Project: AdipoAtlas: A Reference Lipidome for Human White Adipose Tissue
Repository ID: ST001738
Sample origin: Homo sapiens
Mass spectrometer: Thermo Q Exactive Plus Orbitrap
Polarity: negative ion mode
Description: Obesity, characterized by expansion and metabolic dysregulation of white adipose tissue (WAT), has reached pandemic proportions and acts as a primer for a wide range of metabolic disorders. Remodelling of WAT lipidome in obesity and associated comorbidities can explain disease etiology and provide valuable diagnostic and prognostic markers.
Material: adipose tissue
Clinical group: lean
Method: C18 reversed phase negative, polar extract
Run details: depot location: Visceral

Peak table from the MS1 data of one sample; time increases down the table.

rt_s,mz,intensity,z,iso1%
1009,200.643,4.7e4,-,-
1009,792.531,1.3e5,1,40
1009,765.527,1.1e5,-,-
1009,819.550,4.4e4,-,-
1009,160.976,4.3e4,-,-
1009,854.523,4.1e4,1,68
1010,108.935,1.4e5,-,-
1010,932.518,8.0e4,1,56
1010,743.540,6.3e4,-,-
1010,768.553,4.1e4,-,-
1010,174.956,1.3e6,-,-
1011,112.985,1.2e6,-,-
1011,689.557,4.9e4,-,-
1012,226.966,5.4e4,-,-
1013,112.985,1.2e6,-,-
1014,226.966,8.2e4,-,-
1015,115.921,1.1e5,-,-
1015,1006.522,7.0e4,-,-
1015,1000.505,4.5e4,1,51
1015,817.569,1.4e5,1,45
1015,157.012,8.1e4,-,-
1015,102.902,7.6e4,-,-
1016,134.865,6.9e5,-,-
1016,178.978,2.5e5,-,-
1016,938.535,2.3e5,1,54
1018,758.534,7.4e4,1,48
1018,598.505,6.7e4,1,39
1018,160.976,5.5e4,-,-
1018,860.518,4.5e4,-,-
1018,100.933,8.2e4,-,-
1018,378.918,6.5e4,-,-
1019,226.966,1.3e5,-,-
1020,134.865,7.4e5,-,-
1020,714.508,2.7e5,1,49
1020,740.524,2.2e5,1,49
1020,384.935,4.2e4,-,-
1020,746.513,3.7e5,1,48
1020,139.007,1.9e5,-,-
1020,115.921,1.4e5,-,-
1021,108.935,1.6e5,-,-
1024,761.581,3.5e5,1,44
1024,772.529,1.2e5,1,76
1024,862.597,5.1e4,1,60
1024,808.550,1.9e5,1,52
1024,735.537,4.5e4,1,26
1027,734.534,9.8e4,-,-
1027,1001.566,5.0e4,-,-
1027,134.865,6.8e5,-,-
1027,865.591,6.5e5,-,-
1027,867.597,9.7e4,-,-
1027,927.562,5.1e4,1,46
1027,737.582,4.4e4,1,42
1028,796.598,4.8e5,-,-
1028,764.544,3.2e5,-,-
1028,627.464,7.4e4,1,39
1028,566.515,8.5e5,1,38
1032,836.581,8.3e5,1,52
1032,854.592,5.7e5,1,53
1032,790.560,4.7e5,1,47
1032,760.550,4.3e5,1,41
1032,866.595,3.1e5,-,-
1032,896.563,2.8e5,1,52
1032,933.579,1.7e5,1,51
1032,765.548,1.5e5,-,-
1032,226.966,1.1e5,-,-
1032,964.550,8.2e4,1,54
1032,905.572,4.7e4,-,-
1032,858.547,4.6e4,1,53
1032,864.586,4.4e4,-,-
1033,878.553,3.0e5,1,51
1033,946.540,8.6e4,1,50
1033,592.531,8.1e4,1,39
1033,800.536,3.9e4,1,44
1034,904.569,8.8e4,-,-
1034,178.978,2.4e5,-,-
1037,709.552,7.7e4,1,45
1037,764.524,7.5e4,1,52
1038,840.576,1.8e5,1,51
1038,784.550,8.1e4,1,46
1038,653.480,6.1e4,-,-
1039,226.966,1.5e5,1,19
1040,160.976,5.9e4,-,-
1041,184.007,1.6e5,-,-
1041,672.497,1.1e5,1,41
1041,804.554,6.2e4,1,55
1041,838.560,5.7e4,1,67
1041,816.555,5.4e4,-,-
1041,263.877,5.4e4,-,-
1041,736.550,4.8e4,1,42
1042,858.488,1.2e5,-,-
1043,790.500,3.4e5,1,53
1043,690.508,6.9e4,-,-
1043,926.475,5.1e4,-,-
1044,115.921,1.8e5,-,-
1044,100.933,1.1e5,-,-
1045,134.865,8.3e5,-,-
1045,839.600,4.6e5,-,-
1045,816.516,2.0e5,1,49
1045,884.503,6.5e4,1,56
1045,859.491,5.6e4,1,38
1045,792.507,5.1e4,1,31
1045,614.537,4.4e4,1,45
1045,160.976,6.0e4,-,-
1047,115.921,1.8e5,-,-
1047,907.587,6.6e4,-,-
1049,838.597,9.2e5,-,-
1049,855.556,1.6e5,-,-
1049,599.500,1.6e5,1,37
1049,650.498,1.5e5,1,46
1049,840.603,1.3e5,-,-
1049,762.566,1.1e5,1,40
1049,774.544,1.1e5,1,60
1049,906.584,1.1e5,-,-
1049,881.572,1.1e5,-,-
1049,626.537,6.7e4,1,50
1049,974.571,4.7e4,1,45
1049,815.590,4.2e4,-,-
1049,922.540,1.2e5,-,-
1050,572.481,6.8e5,1,38
1050,584.517,5.9e5,1,16
1050,854.553,3.1e5,-,-
1050,814.587,2.2e5,-,-
1050,178.978,2.1e5,-,-
1050,608.506,1.2e5,1,37
1050,536.503,8.6e4,1,54
1050,948.556,8.5e4,1,47
1050,582.486,4.6e4,-,-
1050,582.535,3.9e4,1,34
1051,880.569,2.2e5,-,-
1051,160.976,6.6e4,-,-
1051,923.544,6.0e4,-,-
1051,990.527,4.3e4,1,68
1051,816.576,2.9e5,-,-
1051,884.563,4.9e4,1,43
1052,115.921,1.8e5,-,-
1052,186.929,6.0e4,-,-
1053,113.989,5.3e4,-,-
1054,134.865,8.2e5,-,-
1054,226.966,1.8e5,-,-
1054,817.579,1.3e5,-,-
1054,864.612,5.3e4,-,-
1055,100.905,1.6e5,-,-
1055,129.976,5.6e4,-,-
1055,256.955,4.3e4,-,-
1055,102.957,7.0e4,-,-
1056,378.918,1.6e5,-,-
1056,362.941,6.7e4,-,-
1056,922.578,6.6e4,1,69
1056,316.948,3.0e5,1,7
1056,180.973,2.1e5,-,-
1056,310.931,1.8e5,1,7
1056,446.906,7.2e4,-,-
1057,698.513,8.5e5,-,-
1057,248.960,4.2e5,1,5
1057,725.532,1.8e5,-,-
1057,115.921,1.7e5,-,-
1057,384.935,1.4e5,-,-
1057,742.539,1.1e5,1,50
1057,452.923,7.8e4,-,-
1057,164.927,6.9e4,-,-
1057,792.517,6.5e4,-,-
1057,842.592,4.8e4,-,-
1057,238.932,4.6e4,-,-
1057,825.585,4.4e4,-,-
1057,520.910,4.0e4,-,-
1057,242.943,3.6e5,-,-
1057,766.500,1.0e5,1,52
1057,778.539,7.0e4,-,-
1057,726.498,5.2e4,-,-
1057,514.893,4.3e4,-,-
1057,834.488,4.3e4,-,-
1058,160.976,7.1e4,-,-
1058,254.917,4.5e4,-,-
1058,306.919,4.4e4,-,-
1058,860.542,4.3e4,1,55
1058,134.865,8.2e5,-,-
1058,724.529,4.0e5,-,-
1058,294.953,8.5e4,-,-
1058,824.581,8.0e4,-,-
1059,602.492,9.8e5,1,37
1059,699.516,3.7e5,1,22
1059,629.511,1.8e5,1,39
1059,608.526,1.1e5,1,46
1059,638.517,7.7e4,1,46
1059,304.914,4.9e4,-,-
1059,882.584,4.7e4,1,56
1059,566.515,1.2e6,1,40
1059,878.591,5.2e5,1,53
1059,792.555,4.0e5,1,50
1059,680.508,3.0e5,1,43
1059,946.579,7.3e4,-,-
1060,814.598,3.4e5,1,54
1060,726.535,5.0e4,-,-
1060,856.568,4.5e4,1,61
1061,656.547,7.7e4,-,-
1061,239.060,6.8e4,-,-
1063,790.587,6.8e4,1,31
1063,914.535,5.1e4,1,54
1063,940.550,1.4e5,-,-
1063,766.539,4.2e4,-,-
1064,788.582,5.3e5,1,47
1065,132.868,1.2e6,-,-
1065,777.604,2.9e5,1,21
1065,846.547,2.9e5,1,49
1065,184.007,1.6e5,-,-
1065,843.583,1.4e5,1,49
1065,818.570,4.1e4,1,62
1065,715.573,4.5e4,-,-
1067,776.600,1.1e6,-,-
1067,736.529,1.1e5,1,48
1067,795.550,6.9e4,-,-
1067,804.626,4.6e4,-,-
1067,827.628,4.4e4,1,59
1067,718.538,3.9e4,-,-
1067,744.553,1.2e5,-,-
1069,134.866,4.5e5,-,-
1069,108.935,1.6e5,-,-
1069,105.017,6.2e4,-,-
1069,790.539,6.0e4,1,64
1069,709.526,4.0e4,-,-
1070,872.563,8.5e5,1,52
1070,794.547,9.4e4,-,-
1070,745.556,6.3e4,-,-
1070,201.146,5.2e4,-,-
1070,139.897,4.5e4,-,-
1074,133.012,3.9e4,-,-
1075,768.555,1.3e5,-,-
1075,822.565,1.3e5,1,41
1075,874.569,1.2e5,-,-
1075,581.526,5.6e4,1,32
1075,160.976,4.6e4,-,-
1075,801.613,2.9e5,1,44
1075,881.610,1.5e5,1,30
1075,804.609,7.6e4,1,63
1075,934.534,7.1e4,-,-
1075,596.526,4.0e4,1,41
1076,174.956,1.3e6,-,-
1077,108.935,1.5e5,-,-
1077,769.558,6.4e4,-,-
1077,840.612,4.2e4,1,64
1078,584.526,5.2e5,1,43
1078,160.976,4.2e4,-,-
1079,112.985,1.2e6,-,-
1080,108.935,1.4e5,-,-
1081,775.550,5.6e4,1,51
1081,132.868,9.4e5,-,-
1084,716.523,5.1e5,1,42
1084,922.579,3.9e5,1,53
1084,941.554,7.1e4,-,-
1085,742.539,3.5e5,1,49
1085,226.966,6.8e4,-,-
1085,160.976,5.2e4,-,-
1086,880.607,2.7e5,-,-
1086,736.529,1.5e5,1,49
1086,990.566,9.8e4,1,49
1086,784.511,4.4e4,1,46
1086,857.611,2.0e5,1,32
1086,178.978,1.9e5,-,-
1086,838.596,1.2e5,-,-
1086,800.581,5.0e4,1,46
1086,844.563,4.5e4,1,47
1086,744.545,4.0e4,-,-
1087,132.868,1.2e6,-,-
1087,770.569,5.1e4,-,-
1087,853.644,4.1e4,1,78
1088,835.530,7.4e4,1,23
1088,839.600,5.7e4,-,-
1089,132.868,1.2e6,-,-
1089,834.527,1.4e5,-,-
1089,160.976,5.5e4,-,-
1090,628.552,9.2e4,1,52
1090,787.569,4.9e4,-,-
1092,226.966,9.6e4,-,-
1092,834.603,4.2e4,-,-
1093,596.526,6.7e4,-,-
1095,898.579,9.5e5,1,51
1095,786.565,1.1e5,-,-
1095,221.025,6.4e4,-,-
1095,792.576,1.8e5,1,45
1096,961.553,3.9e4,-,-
1097,1028.537,4.1e4,-,-
1097,966.566,3.1e5,1,50
1097,820.563,1.0e5,1,50
1098,226.966,1.5e5,-,-
1098,960.549,6.6e4,-,-
1098,888.551,5.7e4,1,67
1099,134.865,7.5e5,-,-
1100,742.539,5.3e5,1,49
1100,750.544,5.0e5,1,42
1100,777.613,2.8e5,1,44
1100,1034.554,9.4e4,1,57
1100,776.561,7.8e4,-,-
1100,810.527,7.8e4,-,-
1100,818.532,6.1e4,-,-
1100,968.573,5.0e4,-,-
1100,712.529,4.1e4,1,43
1100,160.976,7.7e4,-,-
1100,1102.541,4.6e4,-,-
1100,845.599,4.1e4,1,49
1102,774.544,2.7e5,1,50
1103,629.480,1.2e5,1,40
1103,160.976,8.6e4,-,-
1103,842.532,4.5e4,1,55
1103,316.948,3.9e5,-,-
1105,568.531,2.3e5,1,37
1105,134.865,1.3e6,-,-
1105,614.519,4.6e4,-,-
1106,226.966,2.7e5,1,5
1107,158.975,3.6e5,-,-
1107,115.921,2.9e5,-,-
1107,160.976,9.1e4,-,-
1107,654.500,7.0e4,-,-
1107,882.623,5.8e4,1,59
1107,841.616,3.9e4,-,-
1107,620.562,8.4e4,1,45
1107,584.518,5.9e4,-,-
1107,680.515,4.2e4,-,-
1108,655.496,2.9e5,1,37
1110,239.060,8.8e4,-,-
1110,594.547,7.5e5,-,-
1110,790.616,7.7e4,1,25
1110,313.078,4.8e4,1,24
1112,595.550,3.1e5,1,22
1112,924.557,7.8e4,1,56
1112,864.612,5.1e4,1,59
1112,816.604,4.3e4,-,-
1113,857.611,5.9e5,-,-
1113,763.569,3.3e5,1,24
1113,856.570,1.9e5,-,-
1113,789.612,1.7e5,-,-
1113,790.588,1.5e5,-,-
1113,160.976,8.6e4,-,-
1113,992.582,6.4e4,1,55
1113,738.508,4.2e4,-,-
1114,906.584,7.7e4,-,-
1115,886.579,4.4e4,-,-
1115,856.607,1.1e6,-,-
1115,762.565,6.9e5,-,-
1115,789.584,6.2e5,-,-
1115,858.614,1.5e5,-,-
1115,728.551,4.3e4,-,-
1116,838.597,5.0e5,1,51
1116,818.592,2.8e5,1,51
1116,924.595,1.7e5,1,55
1116,830.553,1.0e5,1,48
1116,857.574,9.4e4,-,-
1116,160.976,7.9e4,-,-
1116,907.587,4.7e4,-,-
1116,974.571,4.1e4,1,38
1116,134.866,3.5e5,-,-
1120,700.529,9.9e5,1,43
1120,681.511,1.8e5,1,42
1120,768.516,1.4e5,1,42
1120,768.555,1.1e5,1,53
1120,836.503,3.9e4,-,-
1121,674.513,4.2e4,1,43
1121,159.975,4.8e4,-,-
1123,707.527,9.2e4,1,44
1124,752.550,4.5e5,1,18
1124,820.538,6.5e4,-,-
1124,880.502,4.3e4,-,-
1126,160.976,9.0e4,-,-
1126,818.532,5.2e5,1,48
1126,808.503,4.2e4,1,50
1127,790.597,9.3e5,1,46
1127,776.560,2.9e5,1,56
1127,816.613,2.6e5,1,56
1127,886.519,2.0e5,1,48
1127,858.584,1.4e5,1,55
1127,954.506,8.2e4,1,53
1127,926.572,6.6e4,1,48
1127,134.866,3.7e5,-,-
1127,866.628,5.3e4,1,53
1127,1235.799,4.8e4,1,64
1127,844.547,4.7e4,1,50
1129,764.581,5.3e5,-,-
1129,766.588,6.2e4,-,-
1129,771.574,4.0e4,1,24
1130,832.569,9.3e4,-,-
1132,882.585,9.8e4,1,51
1132,582.881,4.1e4,-,-
1132,900.556,4.1e4,-,-
1132,610.542,5.2e5,1,44
1132,814.597,5.0e5,1,46
1132,840.613,2.9e5,1,51
1132,765.585,2.4e5,-,-
1132,600.513,6.7e4,-,-
1132,844.607,4.8e4,-,-
1132,833.572,4.3e4,1,34
1132,249.964,4.1e4,-,-
1133,160.976,1.0e5,-,-
1133,300.902,4.0e4,-,-
1133,442.894,3.9e4,-,-
1134,104.954,4.8e4,-,-
1134,452.923,1.5e5,1,9
1134,238.932,9.3e4,-,-
1134,770.571,7.9e4,-,-
1134,520.910,7.7e4,-,-
1134,374.906,4.4e4,-,-
1135,310.931,2.8e5,1,6
